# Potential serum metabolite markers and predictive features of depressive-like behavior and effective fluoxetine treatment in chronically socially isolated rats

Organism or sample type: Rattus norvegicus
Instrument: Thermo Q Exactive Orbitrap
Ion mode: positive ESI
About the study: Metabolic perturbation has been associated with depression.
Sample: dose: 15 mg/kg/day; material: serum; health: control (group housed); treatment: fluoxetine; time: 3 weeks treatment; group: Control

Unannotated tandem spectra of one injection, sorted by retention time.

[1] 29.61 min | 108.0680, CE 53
{54.093(81);60.069(100);85.089(96)}

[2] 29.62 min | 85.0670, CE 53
{55.653(82);59.909(71);63.667(100);64.072(81);81.598(94)}

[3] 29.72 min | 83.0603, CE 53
{56.050(100)}

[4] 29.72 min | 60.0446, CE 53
{51.899(1);60.045(100)}

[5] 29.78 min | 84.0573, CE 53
{52.966(29);56.050(100);71.881(38)}

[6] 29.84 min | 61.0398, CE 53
{61.040(100);61.085(2)}

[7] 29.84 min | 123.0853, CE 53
{68.058(6);80.050(14);95.069(8);96.044(5);96.075(9);123.086(100)}

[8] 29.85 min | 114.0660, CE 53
{58.065(32);114.067(100)}

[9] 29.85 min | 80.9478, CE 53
{50.967(4);53.998(13);54.034(100);61.929(4)}

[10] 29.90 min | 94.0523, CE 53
{54.034(100);58.087(83);79.439(80);80.731(91)}

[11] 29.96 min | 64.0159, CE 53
{64.019(100)}

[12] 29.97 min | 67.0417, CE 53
{53.527(93);59.516(92);62.835(100);64.719(88)}
